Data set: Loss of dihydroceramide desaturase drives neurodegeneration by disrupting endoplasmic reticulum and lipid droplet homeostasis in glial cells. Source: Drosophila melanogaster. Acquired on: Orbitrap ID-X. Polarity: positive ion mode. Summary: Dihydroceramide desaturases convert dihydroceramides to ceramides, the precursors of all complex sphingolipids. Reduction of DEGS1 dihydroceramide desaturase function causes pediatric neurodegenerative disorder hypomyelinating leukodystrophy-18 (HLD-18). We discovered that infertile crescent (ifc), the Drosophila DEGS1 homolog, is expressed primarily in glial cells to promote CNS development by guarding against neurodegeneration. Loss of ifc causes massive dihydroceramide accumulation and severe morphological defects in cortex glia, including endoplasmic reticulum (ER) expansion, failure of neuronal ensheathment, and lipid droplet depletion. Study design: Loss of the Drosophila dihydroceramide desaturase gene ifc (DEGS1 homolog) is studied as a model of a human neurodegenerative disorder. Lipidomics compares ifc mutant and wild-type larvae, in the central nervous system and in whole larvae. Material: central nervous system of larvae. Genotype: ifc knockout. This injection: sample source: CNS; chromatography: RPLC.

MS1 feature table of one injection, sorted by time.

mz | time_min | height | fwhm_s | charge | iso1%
731.521 | 2.23 | 6.7e4 | 5 | 2 | 68
529.254 | 2.23 | 9.7e4 | 4 | 1 | 29
709.508 | 2.23 | 7.9e4 | 5 | 2 | 72
494.026 | 2.23 | 4.3e4 | 6 | 3 | 54
507.272 | 2.24 | 2.4e5 | 4 | 1 | 29
472.291 | 2.24 | 1.8e5 | 4 | 1 | 25
687.495 | 2.24 | 9.8e4 | 5 | 2 | 83
272.258 | 2.24 | 5.7e4 | 4 | - | -
367.105 | 2.24 | 5.5e4 | 5 | - | -
552.330 | 2.25 | 7.1e4 | 5 | 1 | 42
573.280 | 2.26 | 2.2e5 | 4 | 1 | 34
665.481 | 2.26 | 1.3e5 | 5 | 2 | 69
596.356 | 2.27 | 2.4e5 | 4 | 1 | 36
511.390 | 2.27 | 4.2e4 | 5 | 2 | 73
643.468 | 2.28 | 1.5e5 | 5 | 2 | 62
876.508 | 2.29 | 3.1e5 | 4 | 1 | 43
621.455 | 2.29 | 1.3e5 | 5 | 2 | 69
599.442 | 2.29 | 1.1e5 | 5 | 2 | 75
364.260 | 2.29 | 5.2e4 | 5 | - | -
1166.700 | 2.29 | 3.9e4 | 100 | - | -
617.306 | 2.29 | 3.1e5 | 5 | 1 | 31
771.429 | 2.29 | 2.9e5 | 4 | 1 | 38
661.332 | 2.29 | 2.4e5 | 5 | 1 | 36
705.359 | 2.29 | 1.6e5 | 4 | 1 | 39
920.534 | 2.29 | 1.2e5 | 4 | 1 | 47
577.429 | 2.29 | 1.0e5 | 5 | 2 | 88
555.416 | 2.29 | 8.3e4 | 5 | 2 | 80
815.455 | 2.29 | 8.1e4 | 5 | 1 | 48
627.419 | 2.29 | 4.5e4 | 4 | 2 | 58
677.306 | 2.29 | 4.2e4 | 4 | 1 | 32
726.455 | 2.29 | 3.8e4 | 4 | 1 | 56
816.487 | 2.30 | 2.3e5 | 4 | 1 | 42
749.385 | 2.30 | 9.5e4 | 5 | 1 | 47
860.513 | 2.30 | 7.9e4 | 4 | 1 | 43
793.411 | 2.30 | 6.9e4 | 5 | 1 | 32
533.403 | 2.30 | 6.5e4 | 5 | 2 | 59
765.359 | 2.30 | 4.0e4 | 4 | 1 | 34
409.343 | 2.31 | 1.1e5 | 7 | 1 | 28
633.280 | 2.31 | 3.9e4 | 4 | - | -
605.406 | 2.32 | 4.6e4 | 4 | 2 | 77
